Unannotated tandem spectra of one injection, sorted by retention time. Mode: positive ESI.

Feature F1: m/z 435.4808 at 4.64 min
{433.255, 100%}|{158.024, 44%}|{225.108, 44%}|{433.128, 43%}|{339.141, 43%}|{419.256, 43%}|{133.071, 41%}|{417.257, 41%}|{138.029, 38%}|{151.041, 38%}|{399.243, 37%}|{418.271, 37%}|{433.218, 35%}|{178.054, 34%}|{201.124, 34%}|{401.238, 34%}|{190.997, 33%}|{249.148, 33%}|{317.160, 33%}|{414.142, 33%}|{333.140, 33%}|{377.134, 33%}|{249.182, 32%}|{197.123, 30%}|{415.196, 30%}|{376.972, 29%}|{417.149, 29%}|{164.033, 28%}|{221.117, 28%}|{318.177, 28%}|{415.269, 28%}|{421.251, 28%}|{369.889, 26%}|{385.109, 25%}|{376.370, 23%}|{331.188, 22%}

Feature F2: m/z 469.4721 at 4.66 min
{467.260, 100%}|{133.083, 81%}|{95.053, 67%}|{425.177, 66%}|{102.068, 63%}|{405.246, 59%}|{451.230, 58%}|{149.009, 57%}|{427.729, 54%}|{317.142, 53%}|{115.049, 52%}|{437.245, 50%}|{466.247, 49%}|{432.238, 48%}|{146.091, 47%}|{319.041, 47%}|{96.023, 46%}|{147.118, 46%}|{189.107, 46%}|{296.233, 46%}|{312.228, 46%}|{174.081, 45%}|{177.107, 43%}|{321.105, 43%}|{379.142, 43%}|{455.251, 42%}|{219.118, 41%}|{349.657, 41%}|{100.988, 40%}|{210.105, 40%}|{168.105, 39%}|{417.315, 39%}|{453.204, 39%}|{227.122, 38%}|{467.192, 38%}|{467.320, 38%}

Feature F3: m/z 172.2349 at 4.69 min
{140.105, 100%}|{128.106, 79%}|{156.139, 53%}|{130.016, 50%}|{136.107, 48%}|{126.089, 47%}|{128.987, 47%}|{131.105, 41%}|{137.114, 41%}|{143.039, 41%}|{111.980, 39%}|{142.126, 34%}|{98.060, 32%}|{105.981, 27%}|{139.076, 18%}

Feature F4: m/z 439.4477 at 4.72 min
{437.244, 100%}|{395.123, 54%}|{253.096, 53%}|{410.183, 52%}|{392.706, 51%}|{437.280, 50%}|{209.111, 49%}|{228.101, 47%}|{422.252, 47%}|{143.842, 43%}|{157.105, 43%}|{375.185, 42%}|{425.238, 42%}|{206.138, 40%}|{380.973, 40%}|{204.038, 39%}|{235.092, 39%}|{239.122, 39%}|{259.162, 38%}|{437.199, 38%}|{233.013, 38%}|{249.146, 37%}|{425.279, 37%}|{383.272, 36%}|{194.786, 35%}|{379.208, 35%}|{423.230, 35%}|{220.000, 34%}|{307.227, 33%}|{369.151, 33%}|{421.238, 32%}|{227.170, 31%}|{387.250, 31%}|{204.075, 29%}|{268.157, 28%}|{314.938, 28%}

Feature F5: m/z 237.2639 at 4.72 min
{191.129, 100%}|{219.127, 56%}|{235.129, 47%}|{123.077, 44%}|{235.206, 44%}|{144.992, 43%}|{164.061, 41%}|{200.123, 40%}|{231.034, 38%}|{194.955, 36%}|{235.156, 36%}|{112.990, 36%}|{143.103, 36%}|{162.104, 32%}|{221.117, 25%}|{203.104, 23%}|{78.006, 22%}|{212.120, 18%}|{205.205, 5%}

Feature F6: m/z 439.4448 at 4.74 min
{437.276, 100%}|{437.250, 52%}|{406.749, 51%}|{291.149, 48%}|{421.271, 45%}|{233.983, 44%}|{170.108, 43%}|{420.185, 43%}|{185.041, 42%}|{313.094, 41%}|{341.662, 39%}|{269.171, 38%}|{190.120, 38%}|{377.026, 38%}|{263.127, 37%}|{301.244, 37%}|{360.890, 36%}|{173.092, 35%}|{326.109, 35%}|{376.261, 35%}|{151.112, 34%}|{158.104, 34%}|{263.931, 34%}|{386.203, 34%}|{185.127, 33%}|{367.013, 33%}|{124.077, 32%}|{397.686, 32%}|{193.959, 31%}|{247.739, 31%}|{437.196, 31%}|{206.055, 30%}|{251.156, 30%}|{349.196, 30%}|{422.174, 30%}|{130.074, 28%}

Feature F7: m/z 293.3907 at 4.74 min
{211.073, 100%}|{253.137, 47%}|{133.161, 45%}|{277.215, 45%}|{123.081, 43%}|{182.215, 42%}|{160.132, 40%}|{248.103, 40%}|{277.103, 40%}|{191.115, 39%}|{231.209, 39%}|{249.103, 38%}|{259.207, 38%}|{105.059, 36%}|{262.108, 36%}|{263.127, 35%}|{273.103, 33%}|{99.037, 32%}|{133.099, 32%}|{273.218, 32%}|{155.887, 32%}|{291.223, 32%}|{151.073, 29%}|{209.051, 29%}|{291.192, 29%}|{275.198, 23%}|{252.023, 22%}|{135.115, 21%}|{275.703, 15%}

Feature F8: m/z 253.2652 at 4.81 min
{251.121, 100%}|{161.090, 86%}|{194.042, 76%}|{111.051, 72%}|{149.135, 72%}|{175.019, 64%}|{251.158, 62%}|{124.123, 58%}|{241.982, 58%}|{219.197, 53%}|{235.105, 49%}|{192.178, 46%}

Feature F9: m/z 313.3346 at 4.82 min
{253.159, 100%}|{181.131, 94%}|{253.135, 87%}|{118.078, 85%}|{296.164, 85%}|{117.073, 82%}|{266.020, 82%}|{280.265, 81%}|{221.040, 79%}|{267.200, 79%}|{126.160, 76%}|{249.188, 76%}|{250.116, 76%}|{295.220, 74%}|{250.151, 73%}|{311.227, 73%}|{207.136, 71%}|{147.118, 66%}|{189.112, 66%}|{251.174, 66%}|{290.005, 66%}|{127.109, 65%}|{311.181, 65%}|{274.970, 60%}|{277.219, 60%}|{125.098, 58%}|{128.062, 58%}|{189.159, 56%}|{204.083, 53%}|{219.059, 53%}|{241.191, 50%}|{237.196, 48%}|{311.157, 48%}|{278.217, 47%}|{259.143, 35%}|{194.111, 32%}

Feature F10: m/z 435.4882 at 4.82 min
{245.077, 100%}|{433.258, 81%}|{414.272, 63%}|{271.120, 49%}|{354.144, 49%}|{395.170, 48%}|{399.235, 47%}|{133.067, 46%}|{139.047, 46%}|{343.080, 46%}|{220.883, 45%}|{433.206, 45%}|{341.196, 44%}|{406.785, 44%}|{217.032, 43%}|{238.156, 43%}|{329.127, 41%}|{433.335, 41%}|{253.998, 40%}|{305.163, 40%}|{353.189, 40%}|{167.103, 39%}|{349.203, 38%}|{388.165, 38%}|{261.145, 37%}|{321.205, 36%}|{383.260, 36%}|{307.158, 34%}|{416.287, 34%}|{338.207, 32%}|{357.262, 32%}|{415.277, 32%}|{419.313, 32%}|{215.052, 30%}|{253.108, 29%}|{416.230, 29%}

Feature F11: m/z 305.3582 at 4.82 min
{245.079, 100%}|{235.019, 63%}|{125.959, 51%}|{113.936, 50%}|{293.997, 47%}|{303.098, 46%}|{157.080, 45%}|{115.034, 44%}|{137.088, 44%}|{137.055, 43%}|{219.050, 39%}|{246.082, 38%}|{247.157, 37%}|{248.147, 35%}|{260.175, 35%}|{265.135, 35%}|{288.084, 34%}|{187.946, 33%}|{239.020, 32%}|{172.109, 29%}|{128.999, 28%}|{133.103, 28%}|{189.857, 27%}|{153.017, 25%}|{247.289, 20%}|{291.040, 17%}|{171.003, 5%}

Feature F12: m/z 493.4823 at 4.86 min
{491.296, 100%}|{214.168, 85%}|{309.080, 76%}|{269.109, 74%}|{344.201, 71%}|{356.131, 69%}|{418.153, 68%}|{454.972, 64%}|{491.343, 64%}|{159.076, 63%}|{251.165, 63%}|{425.275, 62%}|{472.173, 62%}|{474.255, 62%}|{189.164, 59%}|{447.205, 59%}|{280.082, 58%}|{171.007, 56%}|{329.124, 56%}|{448.295, 56%}|{312.000, 55%}|{319.147, 55%}|{321.162, 55%}|{437.262, 55%}|{249.145, 54%}|{477.287, 54%}|{125.098, 51%}|{271.183, 51%}|{335.289, 51%}|{363.214, 51%}|{384.149, 50%}|{398.182, 50%}|{464.233, 50%}|{269.158, 49%}|{415.256, 49%}|{217.862, 47%}

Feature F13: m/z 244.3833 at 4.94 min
{161.143, 100%}|{201.130, 98%}|{132.020, 89%}|{210.068, 85%}|{137.128, 82%}|{176.986, 81%}|{199.994, 71%}|{111.084, 69%}|{201.189, 66%}|{78.029, 63%}|{187.074, 63%}|{192.099, 63%}|{210.117, 63%}|{160.132, 50%}|{242.243, 42%}|{204.966, 40%}|{231.982, 34%}|{199.125, 21%}|{172.912, 18%}

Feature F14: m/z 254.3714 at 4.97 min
{224.239, 100%}|{121.102, 75%}|{209.111, 66%}|{135.082, 57%}|{136.044, 57%}|{252.171, 56%}|{219.203, 55%}|{245.115, 55%}|{149.008, 53%}|{128.026, 49%}|{219.141, 45%}|{89.021, 44%}|{95.064, 44%}|{149.130, 41%}|{224.112, 41%}|{96.078, 40%}|{170.188, 40%}|{237.214, 38%}|{95.085, 36%}|{199.141, 34%}|{162.840, 33%}|{234.144, 32%}|{249.747, 32%}|{237.143, 28%}|{123.059, 26%}|{175.145, 26%}|{193.975, 25%}|{123.081, 18%}

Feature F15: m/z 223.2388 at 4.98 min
{207.139, 100%}|{125.974, 91%}|{178.065, 91%}|{149.025, 77%}|{205.130, 77%}|{110.973, 75%}|{123.114, 75%}|{200.974, 75%}|{221.199, 75%}|{180.109, 74%}|{152.021, 68%}|{128.985, 66%}|{151.019, 64%}|{177.052, 64%}|{221.152, 57%}|{130.833, 32%}

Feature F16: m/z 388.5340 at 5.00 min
{386.244, 100%}|{135.114, 79%}|{180.042, 78%}|{374.109, 78%}|{163.111, 68%}|{277.179, 64%}|{215.121, 63%}|{371.293, 62%}|{167.066, 59%}|{258.073, 59%}|{259.151, 59%}|{367.095, 58%}|{175.925, 56%}|{227.130, 56%}|{352.284, 55%}|{116.103, 52%}|{166.126, 52%}|{167.030, 51%}|{208.099, 49%}|{245.068, 45%}|{247.097, 45%}|{279.182, 45%}|{96.920, 44%}|{304.796, 44%}|{289.171, 42%}|{345.123, 38%}|{343.031, 37%}|{351.101, 32%}|{372.252, 29%}|{307.819, 27%}|{177.064, 22%}

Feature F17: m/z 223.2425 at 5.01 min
{149.020, 100%}|{125.038, 75%}|{221.194, 68%}|{119.083, 59%}|{177.099, 59%}|{203.174, 45%}|{150.025, 43%}|{207.092, 43%}|{132.908, 41%}|{212.224, 36%}|{157.014, 20%}

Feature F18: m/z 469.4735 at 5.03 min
{467.250, 100%}|{467.300, 44%}|{133.077, 40%}|{136.955, 39%}|{259.141, 39%}|{396.071, 39%}|{219.108, 34%}|{407.020, 33%}|{378.199, 33%}|{263.125, 32%}|{467.757, 32%}|{228.117, 31%}|{157.124, 29%}|{227.127, 28%}|{349.302, 27%}|{361.115, 26%}|{433.291, 26%}|{435.269, 25%}|{206.031, 25%}|{237.989, 25%}|{348.425, 25%}|{452.287, 25%}|{435.323, 24%}|{429.196, 23%}|{361.315, 22%}|{107.089, 22%}|{205.047, 22%}|{397.097, 22%}|{422.687, 21%}|{196.084, 20%}|{249.150, 20%}|{455.203, 20%}|{171.097, 19%}|{253.142, 19%}|{371.170, 19%}|{324.231, 18%}

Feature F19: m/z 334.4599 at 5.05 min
{316.281, 100%}|{134.078, 32%}|{298.277, 32%}|{317.281, 32%}|{291.117, 31%}|{171.102, 30%}|{248.287, 28%}|{263.232, 27%}|{282.320, 27%}|{195.060, 26%}|{332.198, 26%}|{226.090, 25%}|{259.225, 24%}|{277.137, 24%}|{244.044, 23%}|{275.197, 23%}|{299.270, 23%}|{332.316, 23%}|{176.044, 22%}|{110.061, 21%}|{251.164, 21%}|{291.181, 21%}|{224.093, 20%}|{288.225, 20%}|{131.070, 19%}|{173.076, 17%}|{298.331, 16%}|{205.116, 13%}|{332.662, 12%}|{279.159, 11%}|{296.780, 10%}

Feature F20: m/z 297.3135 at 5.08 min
{237.143, 100%}|{295.276, 73%}|{169.016, 68%}|{161.099, 67%}|{219.211, 67%}|{125.098, 64%}|{295.116, 64%}|{241.196, 63%}|{295.212, 63%}|{217.127, 61%}|{279.192, 61%}|{277.138, 60%}|{274.168, 59%}|{279.156, 59%}|{163.075, 57%}|{167.146, 56%}|{187.143, 56%}|{201.128, 56%}|{151.041, 53%}|{210.041, 52%}|{192.086, 51%}|{207.175, 51%}|{261.212, 51%}|{113.057, 49%}|{207.135, 49%}|{255.223, 45%}|{261.086, 43%}|{158.960, 41%}|{162.139, 40%}|{211.072, 40%}|{165.127, 35%}|{104.047, 28%}|{197.835, 12%}

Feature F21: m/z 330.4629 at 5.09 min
{294.278, 100%}|{295.280, 42%}|{264.269, 25%}|{265.221, 12%}|{312.291, 11%}|{228.247, 10%}|{155.140, 9%}|{303.166, 9%}|{269.023, 9%}|{155.108, 9%}|{189.996, 9%}|{230.266, 9%}|{115.034, 8%}|{149.915, 8%}|{169.125, 8%}|{196.173, 8%}|{242.976, 8%}|{262.255, 8%}|{281.812, 8%}|{293.134, 8%}|{96.124, 8%}|{301.688, 8%}|{253.117, 8%}|{262.120, 8%}|{289.151, 8%}|{294.318, 8%}|{161.029, 8%}|{161.127, 8%}|{265.269, 8%}|{133.094, 7%}|{279.222, 7%}|{235.104, 7%}|{315.191, 7%}|{179.107, 7%}|{252.272, 7%}|{266.269, 7%}

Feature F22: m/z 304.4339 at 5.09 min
{286.273, 100%}|{268.262, 83%}|{287.277, 52%}|{256.254, 50%}|{269.275, 33%}|{263.110, 30%}|{208.056, 29%}|{263.213, 29%}|{197.186, 25%}|{210.771, 25%}|{242.254, 24%}|{246.141, 23%}|{251.230, 23%}|{194.818, 23%}|{283.290, 23%}|{97.102, 22%}|{238.256, 22%}|{288.275, 22%}|{217.905, 22%}|{226.249, 22%}|{244.987, 20%}|{167.107, 19%}|{287.199, 19%}|{254.242, 19%}|{111.117, 18%}|{169.094, 18%}|{289.185, 18%}|{273.122, 17%}|{78.924, 15%}|{152.138, 15%}|{211.208, 14%}|{245.009, 14%}|{271.050, 13%}|{271.270, 10%}|{129.066, 10%}

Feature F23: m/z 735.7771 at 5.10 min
{706.629, 100%}|{413.214, 89%}|{135.084, 87%}|{557.366, 79%}|{203.109, 76%}|{331.118, 74%}|{320.167, 69%}|{106.011, 67%}|{109.061, 67%}|{692.331, 67%}|{393.225, 66%}|{415.178, 66%}|{733.211, 66%}|{261.115, 64%}|{369.176, 64%}|{385.221, 64%}|{311.191, 63%}|{516.286, 63%}|{588.179, 63%}|{228.259, 61%}|{271.195, 61%}|{423.273, 60%}|{557.305, 59%}|{715.357, 59%}|{265.815, 57%}|{312.121, 57%}|{429.246, 57%}|{621.314, 57%}|{381.255, 56%}|{487.711, 56%}|{676.154, 56%}|{209.050, 54%}|{533.306, 54%}|{581.346, 54%}|{658.104, 54%}|{451.230, 53%}

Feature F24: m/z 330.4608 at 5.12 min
{294.273, 100%}|{295.282, 59%}|{323.136, 38%}|{293.212, 36%}|{311.188, 35%}|{264.263, 34%}|{113.058, 30%}|{119.088, 29%}|{161.075, 29%}|{181.112, 29%}|{217.034, 29%}|{193.100, 28%}|{213.130, 28%}|{223.040, 27%}|{199.824, 26%}|{252.257, 26%}|{163.111, 26%}|{273.056, 26%}|{274.153, 26%}|{133.108, 25%}|{277.255, 25%}|{143.086, 24%}|{223.201, 24%}|{286.252, 24%}|{205.122, 23%}|{312.287, 23%}|{250.178, 22%}|{137.132, 22%}|{228.229, 21%}|{209.007, 20%}|{313.294, 20%}|{261.097, 19%}|{314.266, 17%}|{251.193, 16%}|{253.089, 15%}

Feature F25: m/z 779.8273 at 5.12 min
{198.886, 100%}|{457.104, 88%}|{529.310, 84%}|{277.208, 72%}|{301.202, 72%}|{133.082, 71%}|{770.419, 71%}|{265.154, 70%}|{527.263, 70%}|{557.188, 70%}|{235.098, 67%}|{261.109, 67%}|{293.206, 67%}|{537.262, 67%}|{777.455, 67%}|{425.229, 65%}|{621.801, 65%}|{727.812, 65%}|{117.068, 64%}|{237.079, 64%}|{381.225, 64%}|{315.195, 62%}|{337.116, 62%}|{663.840, 62%}|{738.637, 62%}|{667.372, 61%}|{559.332, 59%}|{760.526, 59%}|{230.127, 58%}|{361.218, 58%}|{653.865, 58%}|{460.211, 57%}|{625.189, 57%}|{690.589, 57%}|{358.217, 55%}|{776.408, 55%}

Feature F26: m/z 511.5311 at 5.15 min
{509.269, 100%}|{509.302, 59%}|{425.175, 56%}|{221.110, 55%}|{291.192, 53%}|{508.300, 53%}|{171.135, 52%}|{500.782, 50%}|{175.111, 49%}|{508.952, 48%}|{245.149, 47%}|{201.115, 44%}|{249.141, 44%}|{267.147, 44%}|{475.225, 44%}|{297.212, 43%}|{111.075, 42%}|{468.702, 42%}|{501.291, 42%}|{327.000, 41%}|{346.678, 41%}|{338.198, 41%}|{467.569, 41%}|{128.042, 40%}|{466.202, 40%}|{265.144, 39%}|{307.122, 39%}|{500.289, 39%}|{503.307, 39%}|{377.291, 38%}|{312.189, 37%}|{427.196, 37%}|{434.204, 37%}|{492.257, 37%}|{269.161, 36%}|{274.001, 36%}

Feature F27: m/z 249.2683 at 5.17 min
{230.025, 100%}|{228.103, 96%}|{195.102, 82%}|{217.768, 78%}|{135.902, 74%}|{167.971, 62%}|{207.149, 62%}|{173.155, 56%}|{232.075, 56%}|{149.967, 54%}

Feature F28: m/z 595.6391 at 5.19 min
{183.100, 100%}|{593.325, 100%}|{153.098, 82%}|{292.127, 75%}|{382.236, 70%}|{539.340, 70%}|{179.104, 68%}|{133.099, 67%}|{593.292, 67%}|{377.965, 66%}|{453.170, 62%}|{190.118, 61%}|{437.300, 59%}|{193.037, 58%}|{191.046, 57%}|{221.149, 57%}|{443.291, 56%}|{521.337, 54%}|{575.267, 53%}|{592.319, 53%}|{577.335, 52%}|{218.079, 51%}|{227.164, 51%}|{394.103, 51%}|{113.974, 49%}|{294.851, 49%}|{297.151, 49%}|{417.266, 49%}|{268.261, 48%}|{521.305, 48%}|{193.117, 47%}|{315.987, 47%}|{320.171, 46%}|{479.290, 46%}|{588.336, 46%}

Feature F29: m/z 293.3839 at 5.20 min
{291.716, 100%}|{277.143, 93%}|{278.215, 92%}|{160.133, 88%}|{251.061, 86%}|{243.027, 85%}|{276.219, 81%}|{239.229, 80%}|{142.122, 78%}|{161.138, 78%}|{273.200, 71%}|{291.141, 71%}|{99.083, 69%}|{237.141, 69%}|{237.221, 69%}|{264.186, 69%}|{239.796, 68%}|{250.094, 68%}|{175.040, 66%}|{124.112, 63%}|{185.799, 63%}|{291.220, 63%}|{247.001, 61%}|{277.215, 61%}|{115.040, 58%}|{291.151, 58%}|{275.202, 51%}|{100.080, 42%}|{226.942, 41%}

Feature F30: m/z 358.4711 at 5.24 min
{324.939, 100%}|{145.105, 82%}|{356.169, 82%}|{321.209, 79%}|{322.272, 79%}|{355.144, 72%}|{153.026, 67%}|{231.213, 67%}|{256.077, 67%}|{263.117, 67%}|{292.158, 67%}|{261.139, 66%}|{312.183, 66%}|{142.084, 64%}|{175.106, 64%}|{227.059, 64%}|{241.219, 62%}|{312.144, 62%}|{341.332, 62%}|{136.005, 54%}|{244.820, 52%}|{356.282, 52%}|{341.233, 49%}|{299.217, 48%}|{340.289, 48%}|{161.093, 44%}|{178.966, 43%}|{343.667, 38%}|{324.082, 36%}|{355.324, 36%}|{318.664, 34%}|{342.325, 31%}|{343.198, 31%}|{316.235, 28%}|{136.100, 20%}|{79.980, 18%}

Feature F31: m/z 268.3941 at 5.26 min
{238.250, 100%}|{211.052, 46%}|{250.113, 45%}|{224.065, 43%}|{210.088, 41%}|{106.061, 41%}|{239.257, 39%}|{80.083, 38%}|{95.047, 36%}|{169.118, 36%}|{232.276, 36%}|{131.000, 35%}|{230.218, 35%}|{227.053, 33%}|{105.973, 31%}|{255.867, 31%}|{183.054, 30%}|{250.254, 30%}|{266.118, 30%}|{130.838, 29%}|{233.153, 28%}|{229.060, 27%}|{225.144, 26%}|{222.038, 26%}|{229.986, 26%}|{252.858, 24%}|{251.253, 22%}|{144.987, 17%}|{107.975, 17%}

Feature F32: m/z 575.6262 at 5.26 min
{227.125, 100%}|{557.325, 96%}|{539.332, 83%}|{387.233, 71%}|{540.341, 71%}|{558.330, 71%}|{541.297, 70%}|{199.170, 65%}|{291.125, 65%}|{257.199, 64%}|{388.237, 64%}|{369.254, 62%}|{550.218, 61%}|{227.056, 60%}|{106.077, 59%}|{134.078, 55%}|{227.158, 54%}|{233.782, 54%}|{415.230, 54%}|{437.263, 54%}|{399.234, 53%}|{475.942, 52%}|{416.239, 50%}|{275.942, 49%}|{561.316, 49%}|{298.151, 48%}|{535.250, 48%}|{221.134, 47%}|{361.204, 47%}|{400.250, 47%}|{560.798, 47%}|{243.154, 46%}|{387.281, 46%}|{391.252, 46%}|{245.138, 45%}|{433.174, 45%}

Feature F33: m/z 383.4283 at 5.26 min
{381.261, 100%}|{220.056, 30%}|{316.210, 25%}|{168.929, 25%}|{272.209, 22%}|{320.977, 20%}|{331.304, 20%}|{248.109, 19%}|{153.098, 18%}|{217.258, 18%}|{291.206, 18%}|{231.797, 17%}|{302.143, 16%}|{254.154, 16%}|{352.188, 16%}|{129.053, 16%}|{364.216, 16%}|{209.129, 15%}|{201.053, 14%}|{365.102, 14%}|{207.025, 14%}|{222.204, 14%}|{150.992, 13%}|{201.149, 13%}|{322.940, 12%}|{346.665, 12%}|{170.833, 11%}|{319.232, 10%}|{345.236, 10%}|{381.148, 10%}|{148.097, 10%}|{365.246, 10%}|{363.252, 10%}|{251.241, 8%}|{381.195, 8%}|{379.751, 7%}

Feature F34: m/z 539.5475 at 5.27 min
{333.201, 100%}|{364.991, 100%}|{537.308, 98%}|{469.324, 96%}|{289.142, 95%}|{279.157, 93%}|{294.827, 93%}|{382.264, 89%}|{119.081, 85%}|{185.087, 85%}|{397.245, 85%}|{201.087, 84%}|{228.786, 84%}|{262.240, 82%}|{429.224, 82%}|{501.333, 82%}|{139.111, 80%}|{310.224, 80%}|{485.343, 80%}|{280.159, 78%}|{512.272, 78%}|{96.993, 76%}|{335.209, 76%}|{503.330, 75%}|{536.309, 75%}|{536.788, 75%}|{129.067, 73%}|{295.227, 73%}|{305.173, 73%}|{391.272, 73%}|{127.004, 71%}|{409.100, 71%}|{536.366, 71%}|{348.185, 69%}|{471.183, 69%}|{215.984, 67%}

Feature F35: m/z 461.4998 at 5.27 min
{227.127, 100%}|{125.095, 78%}|{273.169, 76%}|{443.260, 72%}|{245.138, 69%}|{97.099, 41%}|{80.029, 36%}|{441.227, 34%}|{275.202, 32%}|{338.972, 32%}|{199.125, 30%}|{109.101, 29%}|{203.152, 29%}|{83.870, 28%}|{263.075, 28%}|{273.896, 28%}|{458.745, 28%}|{177.988, 27%}|{410.220, 27%}|{459.263, 27%}|{269.988, 27%}|{390.045, 27%}|{401.716, 27%}|{387.189, 26%}|{227.053, 26%}|{246.142, 26%}|{429.149, 26%}|{303.216, 25%}|{342.977, 25%}|{394.305, 25%}|{124.994, 24%}|{430.222, 24%}|{242.732, 24%}|{444.270, 24%}|{228.131, 23%}|{274.169, 23%}

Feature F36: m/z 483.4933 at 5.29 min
{101.072, 100%}|{481.277, 88%}|{381.238, 87%}|{419.701, 85%}|{448.852, 85%}|{277.216, 79%}|{121.048, 72%}|{279.161, 71%}|{356.124, 71%}|{331.246, 69%}|{247.029, 66%}|{254.062, 66%}|{353.257, 66%}|{139.073, 65%}|{325.664, 65%}|{249.091, 63%}|{456.515, 63%}|{467.192, 63%}|{261.146, 62%}|{364.243, 62%}|{387.236, 62%}|{408.400, 62%}|{309.177, 60%}|{337.128, 59%}|{423.427, 59%}|{481.333, 59%}|{227.047, 57%}|{289.183, 57%}|{167.106, 56%}|{195.136, 56%}|{196.104, 56%}|{259.726, 56%}|{343.228, 56%}|{195.108, 54%}|{227.125, 53%}|{393.337, 53%}

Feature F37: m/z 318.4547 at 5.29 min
{300.283, 100%}|{157.070, 39%}|{282.272, 37%}|{205.197, 36%}|{262.127, 36%}|{253.036, 34%}|{196.966, 34%}|{299.203, 34%}|{265.255, 31%}|{283.288, 31%}|{119.084, 30%}|{207.119, 30%}|{129.098, 26%}|{110.069, 26%}|{270.286, 26%}|{165.057, 23%}|{130.979, 23%}|{264.271, 23%}|{275.166, 21%}|{147.120, 17%}|{221.164, 17%}|{199.069, 16%}|{254.278, 15%}|{316.313, 15%}|{311.090, 14%}|{281.172, 10%}|{153.140, 7%}|{210.232, 7%}|{293.323, 3%}

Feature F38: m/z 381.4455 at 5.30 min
{307.179, 100%}|{325.301, 98%}|{346.383, 90%}|{379.328, 87%}|{203.107, 86%}|{127.006, 84%}|{333.706, 82%}|{181.051, 81%}|{193.118, 79%}|{349.315, 74%}|{185.136, 73%}|{249.142, 71%}|{257.183, 71%}|{275.179, 71%}|{285.190, 71%}|{372.216, 69%}|{262.105, 68%}|{352.715, 68%}|{110.069, 66%}|{210.963, 66%}|{233.117, 66%}|{333.169, 63%}|{347.213, 63%}|{139.073, 61%}|{363.184, 61%}|{377.115, 61%}|{225.088, 60%}|{346.231, 60%}|{379.243, 58%}|{365.159, 56%}|{319.176, 55%}|{363.241, 55%}|{335.180, 48%}|{239.119, 45%}|{343.217, 44%}|{379.732, 40%}

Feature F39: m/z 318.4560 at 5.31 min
{300.288, 100%}|{282.275, 49%}|{252.268, 40%}|{299.083, 37%}|{181.065, 35%}|{183.035, 35%}|{209.054, 35%}|{188.965, 32%}|{281.236, 29%}|{158.086, 28%}|{280.270, 27%}|{283.727, 26%}|{299.169, 26%}|{227.062, 25%}|{301.288, 24%}|{185.052, 24%}|{171.106, 23%}|{261.142, 23%}|{300.344, 23%}|{256.263, 22%}|{235.201, 21%}|{299.196, 21%}|{173.129, 21%}|{298.038, 21%}|{198.065, 20%}|{217.143, 20%}|{283.272, 20%}|{231.240, 19%}|{271.271, 19%}|{121.101, 18%}|{169.989, 18%}|{268.261, 17%}|{271.931, 17%}|{280.232, 17%}|{316.140, 16%}|{316.204, 16%}

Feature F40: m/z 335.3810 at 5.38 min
{333.164, 100%}|{99.959, 85%}|{316.180, 77%}|{288.018, 73%}|{317.215, 70%}|{220.104, 69%}|{277.217, 69%}|{235.130, 68%}|{292.200, 66%}|{294.029, 66%}|{238.259, 65%}|{229.112, 63%}|{107.051, 62%}|{143.011, 59%}|{152.112, 59%}|{189.099, 59%}|{333.199, 59%}|{275.186, 58%}|{214.143, 56%}|{229.028, 56%}|{191.182, 55%}|{137.061, 54%}|{262.999, 49%}|{319.212, 46%}|{299.256, 45%}|{309.216, 45%}|{274.935, 44%}|{163.107, 41%}|{315.303, 41%}|{135.959, 39%}|{335.385, 34%}|{293.167, 30%}|{273.012, 28%}|{319.237, 27%}

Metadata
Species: Homo sapiens
MS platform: maXis
Study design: Skin swabs from many body sites of two healthy volunteers were analysed by LC-MS/MS to map the molecular composition of the skin surface in 3D. Beauty products used by the subjects and blanks are also included.
Material: skin swab
Clinical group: healthy
Extract: ethanol-water (1:1)
Method: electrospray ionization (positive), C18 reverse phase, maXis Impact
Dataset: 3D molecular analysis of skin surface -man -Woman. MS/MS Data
